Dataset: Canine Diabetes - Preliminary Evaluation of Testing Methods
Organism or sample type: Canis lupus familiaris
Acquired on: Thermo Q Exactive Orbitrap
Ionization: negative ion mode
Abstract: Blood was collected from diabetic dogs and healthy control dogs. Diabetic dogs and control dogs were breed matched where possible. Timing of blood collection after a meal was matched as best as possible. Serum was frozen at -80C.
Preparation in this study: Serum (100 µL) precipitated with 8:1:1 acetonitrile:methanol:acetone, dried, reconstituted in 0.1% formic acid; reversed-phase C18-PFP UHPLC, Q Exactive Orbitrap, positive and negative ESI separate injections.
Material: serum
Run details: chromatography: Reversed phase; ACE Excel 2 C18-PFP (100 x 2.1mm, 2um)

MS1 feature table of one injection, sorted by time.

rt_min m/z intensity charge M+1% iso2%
0.80 397.1105 9.1e4 - - -
0.80 118.9518 8.6e4 - - -
0.80 202.9694 8.4e4 - - -
0.80 197.0133 8.2e4 - - -
0.80 243.0178 7.7e4 - - -
0.80 269.0152 7.0e4 - - -
0.82 140.0101 2.5e5 - - -
0.82 74.9613 1.5e5 - - -
0.82 214.0388 1.4e5 - - -
0.82 119.9471 1.0e5 - - -
0.82 307.0851 1.0e5 - - -
0.82 216.9919 9.2e4 - - -
0.82 148.0253 8.4e4 - - -
0.82 355.0879 7.5e4 - - -
0.82 368.0517 6.2e4 - - -
0.82 398.0935 4.9e4 - - -
0.82 115.9989 4.8e4 - - -
0.82 299.0988 4.3e4 - - -
0.83 168.0336 3.5e5 - - -
0.83 176.0427 3.5e5 - - -
0.83 189.0881 3.1e5 - - -
0.83 84.9507 3.0e5 - - -
0.83 253.0570 2.9e5 - - -
0.83 184.0745 2.9e5 - - -
0.83 132.8680 2.6e5 - - -
0.83 272.0446 2.0e5 - - -
0.83 149.0092 1.7e5 - - -
0.83 236.0772 1.5e5 - - -
0.83 253.0199 1.4e5 - - -
0.83 175.0721 1.3e5 - - -
0.83 205.0354 9.2e4 - - -
0.83 242.9866 4.9e4 - - -
0.83 170.8710 4.3e4 - - -
0.83 86.0243 4.3e4 - - -
0.84 216.0102 4.2e5 - - -
0.84 237.9923 3.7e5 - - -
0.84 114.0196 3.3e5 - - -
0.84 273.1205 2.7e5 - - -
0.84 318.9918 2.6e5 - - -
0.84 235.0095 2.6e5 - - -
0.84 154.9189 2.6e5 - - -
0.84 163.0614 1.9e5 - - -
0.84 194.1033 1.8e5 - - -
0.84 340.9739 1.5e5 - - -
0.84 152.9864 1.5e5 - - -
0.84 248.0212 1.4e5 - - -
0.84 218.0074 1.4e5 - - -
0.84 166.9245 1.3e5 - - -
0.84 176.0201 1.2e5 - - -
0.84 131.0100 1.1e5 - - -
0.84 369.0674 1.1e5 - - -
0.84 286.9551 1.0e5 - - -
0.84 304.9818 9.8e4 - - -
0.84 137.9864 9.8e4 - - -
0.84 258.9237 9.6e4 - - -
0.84 326.9640 7.1e4 - - -
0.84 210.0079 6.8e4 - - -
0.84 347.0749 6.7e4 - - -
0.84 162.0543 6.7e4 - - -
0.84 189.9890 6.3e4 - - -
0.84 104.0351 4.8e4 - - -
0.84 387.0782 4.7e4 - - -
0.84 200.8852 4.3e4 - - -
0.84 158.8928 4.0e4 - - -
0.84 172.8682 3.7e4 - - -
0.84 217.0826 3.6e4 - - -
0.84 204.0515 3.6e4 - - -
0.85 164.9272 3.3e5 - - -
0.85 132.0667 3.1e5 - - -
0.85 261.0419 2.5e5 - - -
0.85 114.0560 2.4e5 - - -
0.85 211.0282 2.3e5 - - -
0.85 203.0673 2.2e5 - - -
0.85 178.8842 1.8e5 - - -
0.85 239.0772 1.4e5 - - -
0.85 158.0459 1.3e5 - - -
0.85 181.0717 8.1e4 - - -
0.85 329.0727 7.7e4 - - -
0.85 263.9810 7.6e4 - - -
0.85 115.0401 7.5e4 - - -
0.85 252.9070 7.4e4 - - -
0.85 239.0411 6.9e4 - - -
0.85 334.9571 6.7e4 - - -
0.85 154.9282 6.6e4 - - -
0.85 100.0401 6.5e4 - - -
0.85 222.0620 6.5e4 - - -
0.85 259.9861 6.2e4 - - -
0.85 89.0753 6.2e4 - - -
0.85 260.0459 5.6e4 - - -
0.85 290.9676 5.5e4 - - -
0.85 262.0570 5.5e4 - - -
0.85 111.9733 4.4e4 - - -
0.85 126.9439 4.3e4 - - -
0.85 189.9992 4.2e4 - - -
0.85 236.9700 4.0e4 - - -
0.85 160.0249 3.9e4 - - -
0.85 190.0358 3.8e4 - - -
0.85 185.0568 3.2e4 - - -
0.87 323.0731 4.1e5 1 14 -
0.87 182.0129 3.0e5 - - -
